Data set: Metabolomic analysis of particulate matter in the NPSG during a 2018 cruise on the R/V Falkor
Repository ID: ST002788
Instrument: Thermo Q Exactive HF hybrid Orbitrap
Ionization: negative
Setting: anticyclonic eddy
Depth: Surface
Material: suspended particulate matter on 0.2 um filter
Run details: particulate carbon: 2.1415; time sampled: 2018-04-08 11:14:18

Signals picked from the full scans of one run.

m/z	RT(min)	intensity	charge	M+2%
110.024	18.94	1.5e5	-	-
104.024	18.94	1.2e5	-	-
217.073	18.94	9.6e4	-	-
118.040	18.96	5.5e5	-	-
61.027	18.96	2.6e5	-	-
94.913	18.96	1.9e5	-	-
164.939	18.96	1.2e5	-	-
156.056	18.96	8.9e4	-	-
199.062	18.96	8.7e4	-	-
122.966	18.96	8.6e4	-	-
60.967	18.97	5.3e5	-	-
227.316	18.97	1.9e5	-	-
155.999	18.97	1.7e5	-	-
89.013	18.97	1.5e5	-	-
157.086	18.97	1.5e5	-	-
256.947	18.99	1.7e5	-	-
61.010	18.99	1.5e5	-	-
174.974	19.00	1.1e5	-	-
156.939	19.00	8.8e4	-	-
173.977	19.02	9.4e4	-	-
61.017	19.05	5.1e5	-	-
61.027	19.05	2.4e5	-	-
100.984	19.06	6.7e5	-	-
284.268	19.06	1.2e5	-	-
226.054	19.08	1.0e5	-	-
95.979	19.08	9.2e4	-	-
113.034	19.08	8.0e4	-	-
102.988	19.09	5.6e5	-	-
61.004	19.09	1.9e5	-	-
67.029	19.09	1.4e5	-	-
103.988	19.09	9.2e4	-	-
112.039	19.09	8.3e4	-	-
146.054	19.12	1.1e5	-	-
169.051	19.12	8.5e4	-	-
166.957	19.14	5.6e5	-	-
87.008	19.14	4.3e5	-	-
188.954	19.14	2.2e5	-	-
61.009	19.14	1.9e5	-	-
60.974	19.14	1.8e5	-	-
158.007	19.14	1.3e5	-	-
63.999	19.14	1.1e5	-	-
277.130	19.15	1.4e5	-	-
120.019	19.15	1.2e5	-	-
174.974	19.15	1.1e5	-	-
116.933	19.15	8.9e4	-	-
203.093	19.17	1.1e5	-	-
157.015	19.18	1.7e5	-	-
227.311	19.18	1.5e5	-	-
94.004	19.18	1.2e5	-	-
171.067	19.20	5.0e5	-	-
161.046	19.20	2.2e5	-	-
103.039	19.20	1.0e5	-	-
127.050	19.20	9.8e4	-	-
284.268	19.21	1.5e5	-	-
125.899	19.21	1.3e5	-	-
134.960	19.24	1.2e5	-	-
97.065	19.24	1.0e5	-	-
135.982	19.24	9.6e4	-	-
60.869	19.26	4.9e5	-	-
61.010	19.26	1.2e5	-	-
61.002	19.27	4.7e5	-	-
72.992	19.27	1.2e5	-	-
95.979	19.27	8.2e4	-	-
280.906	19.29	9.1e4	-	-
108.056	19.30	1.5e5	-	-
184.937	19.30	1.4e5	-	-
110.024	19.30	1.2e5	-	-
157.086	19.30	1.1e5	-	-
61.017	19.32	4.1e5	-	-
67.029	19.34	2.3e5	-	-
116.024	19.34	2.0e5	-	-
227.315	19.34	1.8e5	-	-
134.071	19.34	1.6e5	-	-
108.038	19.34	1.5e5	-	-
248.922	19.34	1.3e5	-	-
191.093	19.34	1.2e5	-	-
160.062	19.34	1.2e5	-	-
164.082	19.34	9.1e4	-	-
137.940	19.35	2.2e5	-	-
228.089	19.35	1.3e5	-	-
138.030	19.35	1.3e5	-	-
184.062	19.35	1.3e5	-	-
259.119	19.35	1.0e5	-	-
219.088	19.35	8.5e4	-	-
157.051	19.37	5.7e5	-	-
158.046	19.37	1.2e5	-	-
134.981	19.38	6.3e5	-	-
128.034	19.38	1.5e5	-	-
119.060	19.38	1.2e5	-	-
60.974	19.40	1.4e5	-	-
135.944	19.41	3.7e5	-	-
147.030	19.41	1.0e5	-	-
103.988	19.41	1.0e5	-	-
226.054	19.41	9.9e4	-	-
116.933	19.41	8.7e4	-	-
61.001	19.43	5.3e5	-	-
101.060	19.43	2.6e5	-	-
83.993	19.46	1.4e5	-	-
60.869	19.47	6.5e5	-	-
94.992	19.49	1.7e5	-	-
94.913	19.49	1.5e5	-	-
98.035	19.49	1.1e5	-	-
112.039	19.49	1.1e5	-	-
100.003	19.49	8.9e4	-	-
171.102	19.50	1.8e5	-	-
60.974	19.50	1.7e5	-	-
173.977	19.50	1.6e5	-	-
104.985	19.50	1.1e5	-	-
60.016	19.50	1.0e5	-	-
225.089	19.53	1.8e5	-	-
176.046	19.53	1.2e5	-	-
200.094	19.53	1.2e5	-	-
259.119	19.55	1.1e5	-	-
173.082	19.56	1.8e5	-	-
96.911	19.56	1.5e5	-	-
156.056	19.56	1.1e5	-	-
135.019	19.56	9.7e4	-	-
71.013	19.58	9.8e4	-	-
61.027	19.59	2.9e5	-	-
117.055	19.59	9.2e4	-	-
116.019	19.59	9.1e4	-	-
114.019	19.61	2.6e5	-	-
191.093	19.61	1.0e5	-	-
227.312	19.62	1.7e5	-	-
61.036	19.64	2.5e5	-	-
60.978	19.64	1.1e5	-	-
95.024	19.65	7.0e5	-	-
107.043	19.65	6.6e5	-	-
171.067	19.65	6.6e5	-	-
93.008	19.65	6.3e5	-	-
124.051	19.65	6.3e5	-	-
162.066	19.65	5.8e5	-	-
108.019	19.65	5.6e5	-	-
121.040	19.65	5.5e5	-	-
123.055	19.65	5.3e5	-	-
110.035	19.65	5.2e5	-	-
82.040	19.65	4.9e5	-	-
125.035	19.65	4.6e5	-	-
149.046	19.65	4.4e5	-	-
97.040	19.65	4.3e5	-	-
137.035	19.65	4.1e5	-	-
152.046	19.65	3.7e5	-	-
173.046	19.65	3.6e5	-	-
161.046	19.65	3.5e5	-	-
111.019	19.65	3.5e5	-	-
177.077	19.65	3.4e5	-	-
96.008	19.65	3.2e5	-	-
190.073	19.65	3.1e5	-	-
146.035	19.65	3.0e5	-	-
166.061	19.65	2.9e5	-	-
69.008	19.65	2.9e5	-	-
123.019	19.65	2.7e5	-	-
140.045	19.65	2.6e5	-	-
120.019	19.65	2.5e5	-	-
216.089	19.65	2.5e5	-	-
67.029	19.65	2.5e5	-	-
174.066	19.65	2.4e5	-	-
127.050	19.65	2.2e5	-	-
135.055	19.65	2.2e5	-	-
138.030	19.65	2.1e5	-	-
134.071	19.65	2.1e5	-	-
203.093	19.65	2.1e5	-	-
228.089	19.65	2.1e5	-	-
139.050	19.65	2.0e5	-	-
178.061	19.65	2.0e5	-	-
210.078	19.65	1.9e5	-	-
188.057	19.65	1.9e5	-	-
94.029	19.65	1.9e5	-	-
179.057	19.65	1.9e5	-	-
193.073	19.65	1.8e5	-	-
110.024	19.65	1.7e5	-	-
142.040	19.65	1.7e5	-	-
213.089	19.65	1.6e5	-	-
164.082	19.65	1.6e5	-	-
72.992	19.65	1.6e5	-	-
135.030	19.65	1.5e5	-	-
108.056	19.65	1.5e5	-	-
162.030	19.65	1.5e5	-	-
159.030	19.65	1.5e5	-	-
158.046	19.65	1.4e5	-	-
219.088	19.65	1.4e5	-	-
104.024	19.65	1.3e5	-	-
76.987	19.65	1.2e5	-	-
160.062	19.65	1.1e5	-	-
135.066	19.65	9.7e4	-	-
60.869	19.67	6.5e5	-	-
158.007	19.67	1.5e5	-	-
60.979	19.68	1.3e5	-	-
103.039	19.68	1.3e5	-	-
172.976	19.70	6.8e5	-	-
157.086	19.70	1.2e5	-	-
115.075	19.71	4.0e5	-	-
61.003	19.71	2.5e5	-	-
214.933	19.71	1.7e5	-	-
138.019	19.71	1.0e5	-	-
198.956	19.73	2.0e5	-	-
174.974	19.73	1.9e5	-	-
188.954	19.73	1.9e5	-	-
61.005	19.73	1.3e5	-	-
238.948	19.75	4.7e5	1	33
60.869	19.76	5.7e5	-	-
61.010	19.76	1.7e5	-	-
277.130	19.76	1.2e5	-	-
125.899	19.76	1.1e5	-	-
105.959	19.76	1.0e5	-	-
264.928	19.76	8.8e4	-	-
89.013	19.78	2.9e5	-	-
201.077	19.78	2.3e5	-	-
147.030	19.78	1.9e5	-	-
61.027	19.78	1.8e5	-	-
85.028	19.78	1.4e5	-	-
128.034	19.78	1.1e5	-	-
157.051	19.79	6.6e5	-	-
175.062	19.79	6.1e5	-	-
133.051	19.79	5.8e5	-	-
90.009	19.79	5.1e5	-	-
159.067	19.79	4.9e5	-	-
187.062	19.79	3.9e5	-	-
189.078	19.79	3.8e5	-	-
147.067	19.79	3.6e5	-	-
186.078	19.79	3.5e5	-	-
202.073	19.79	3.5e5	-	-
172.062	19.79	3.4e5	-	-
160.051	19.79	3.3e5	-	-
144.056	19.79	2.9e5	-	-
198.078	19.79	2.2e5	-	-
164.046	19.79	2.2e5	-	-
191.057	19.79	2.1e5	-	-
150.030	19.79	2.0e5	-	-
146.071	19.79	1.9e5	-	-
113.034	19.79	1.9e5	-	-
96.056	19.79	1.8e5	-	-
151.050	19.79	1.5e5	-	-
108.056	19.79	1.4e5	-	-
176.046	19.79	1.2e5	-	-
188.057	19.79	1.2e5	-	-
196.063	19.79	1.1e5	-	-
138.066	19.81	3.1e5	-	-
84.019	19.81	1.7e5	-	-
98.035	19.81	1.6e5	-	-
135.055	19.81	1.5e5	-	-
116.933	19.81	1.1e5	-	-
184.007	19.81	1.1e5	-	-
280.906	19.82	2.1e5	-	-
142.980	19.82	1.9e5	-	-
227.916	19.82	1.2e5	-	-
94.913	19.84	1.9e5	-	-
370.892	19.84	1.8e5	-	-
215.092	19.84	1.6e5	-	-
174.078	19.84	9.8e4	-	-
61.009	19.85	1.9e5	-	-
114.985	19.87	4.6e5	-	-
80.964	19.87	4.1e5	-	-
198.924	19.87	1.4e5	-	-
189.958	19.87	9.0e4	-	-
196.935	19.88	4.7e5	-	-
259.920	19.88	3.4e5	-	-
304.921	19.88	3.1e5	-	-
220.950	19.88	2.5e5	-	-
431.855	19.88	1.9e5	-	-
293.406	19.88	1.9e5	-	-
171.102	19.88	1.3e5	-	-
247.912	19.90	2.0e5	-	-
239.923	19.91	3.3e5	-	-
353.877	19.91	1.8e5	-	-
208.953	19.93	4.0e5	-	-
76.958	19.93	2.2e5	-	-
76.969	19.93	1.5e5	-	-
290.903	19.93	1.3e5	-	-
325.891	19.94	3.2e5	-	-
158.975	19.94	1.2e5	-	-
273.925	19.96	1.6e5	-	-
157.086	19.96	1.1e5	-	-
333.880	19.97	2.0e5	-	-
399.869	19.97	1.6e5	-	-
300.894	19.99	3.9e5	-	-
292.905	19.99	3.5e5	-	-
288.920	19.99	3.1e5	-	-
365.884	19.99	3.1e5	-	-
60.979	19.99	1.2e5	-	-
140.933	20.00	2.0e5	-	-
280.898	20.00	1.7e5	-	-
366.883	20.02	1.8e5	-	-
185.975	20.02	1.7e5	-	-
202.073	20.02	1.7e5	-	-
61.010	20.02	1.7e5	-	-
460.857	20.02	1.3e5	-	-
354.860	20.02	1.3e5	-	-
206.937	20.03	3.7e5	-	-
182.923	20.03	2.9e5	-	-
238.913	20.03	2.5e5	-	-
60.974	20.03	2.2e5	-	-
485.838	20.03	2.2e5	-	-
61.017	20.03	2.1e5	-	-
406.859	20.03	1.8e5	-	-
486.836	20.03	1.4e5	-	-
157.051	20.05	6.8e5	-	-
90.009	20.05	5.5e5	-	-
93.008	20.05	4.8e5	-	-
189.078	20.05	4.6e5	-	-
74.961	20.05	3.8e5	-	-
187.062	20.05	3.8e5	-	-
345.888	20.05	3.7e5	2	-
379.875	20.05	2.9e5	-	-
144.056	20.05	2.6e5	-	-
523.820	20.05	2.1e5	-	-
173.082	20.05	1.3e5	-	-
81.014	20.05	1.2e5	-	-
484.836	20.06	4.1e5	-	-
540.807	20.06	1.4e5	-	-
227.315	20.08	2.8e5	-	-
237.932	20.08	1.4e5	-	-
537.822	20.09	2.8e5	-	-
452.852	20.09	1.7e5	-	-
459.841	20.11	2.4e5	-	-
380.871	20.11	1.9e5	-	-
292.913	20.11	1.5e5	-	-
434.843	20.12	5.5e5	-	-
61.002	20.12	4.9e5	-	-
419.868	20.12	4.7e5	-	-
398.870	20.12	4.2e5	-	-
270.917	20.12	4.1e5	-	-
314.918	20.12	3.6e5	-	-
451.852	20.12	3.6e5	2	-
392.855	20.12	3.2e5	-	-
386.863	20.12	2.3e5	-	-
248.945	20.12	1.8e5	-	-
135.944	20.12	1.4e5	-	-
93.008	20.14	6.8e5	-	-
90.009	20.14	6.0e5	-	-
159.067	20.14	6.0e5	-	-
149.046	20.14	5.6e5	-	-
108.019	20.14	5.2e5	-	-
162.066	20.14	4.8e5	-	-
116.024	20.14	4.4e5	-	-
173.046	20.14	4.4e5	-	-
146.035	20.14	4.2e5	-	-
202.073	20.14	4.1e5	-	-
164.046	20.14	4.0e5	-	-
133.040	20.14	3.9e5	-	-
161.046	20.14	3.9e5	-	-
160.051	20.14	3.8e5	-	-
172.062	20.14	3.7e5	-	-
111.055	20.14	3.6e5	-	-
94.003	20.14	2.6e5	-	-
150.030	20.14	2.5e5	-	-
123.019	20.14	2.4e5	-	-
138.030	20.14	2.3e5	-	-
89.013	20.14	2.2e5	-	-
423.865	20.14	1.8e5	-	-
72.008	20.14	1.7e5	-	-
96.055	20.14	1.7e5	-	-
98.035	20.14	1.5e5	-	-
644.289	20.14	1.4e5	-	-
60.869	20.15	6.2e5	-	-
85.028	20.15	1.2e5	-	-
184.062	20.17	1.0e5	-	-
442.867	20.18	1.9e5	-	-
67.029	20.18	1.7e5	-	-
446.861	20.18	1.6e5	-	-
284.906	20.20	3.4e5	-	-
504.834	20.20	3.3e5	-	-
61.027	20.20	2.8e5	-	-
622.796	20.20	1.8e5	-	-
590.804	20.21	5.1e5	1	-
288.887	20.21	3.0e5	-	-
686.777	20.21	2.3e5	-	-
225.968	20.21	2.0e5	-	-
458.859	20.23	6.8e5	-	-
119.024	20.23	3.3e5	-	-
190.073	20.23	1.8e5	-	-
286.891	20.24	5.5e5	-	-
443.354	20.24	5.1e5	-	-
352.862	20.24	4.6e5	-	-
370.882	20.24	2.6e5	-	-
842.721	20.24	2.4e5	-	-
219.175	20.24	1.9e5	-	-
508.834	20.24	1.7e5	-	-
61.017	20.26	5.2e5	-	-
246.898	20.26	5.0e5	-	-
251.919	20.26	3.1e5	-	-
630.795	20.26	2.8e5	-	-
274.925	20.26	1.9e5	-	-
102.989	20.26	1.7e5	-	-
529.829	20.26	1.3e5	-	-
346.389	20.26	1.2e5	-	-
101.034	20.27	2.0e5	-	-
564.823	20.27	1.7e5	-	-
220.918	20.29	2.6e5	-	-
557.816	20.29	2.5e5	-	-
337.888	20.30	6.6e5	-	-
61.017	20.32	6.4e5	-	-
323.899	20.33	4.0e5	-	-
152.977	20.33	1.2e5	-	-
500.816	20.35	3.7e5	-	-
239.930	20.35	3.4e5	-	-
359.892	20.35	1.2e5	-	-
60.869	20.36	6.6e5	-	-
610.797	20.36	2.5e5	-	-
591.803	20.36	2.0e5	-	-
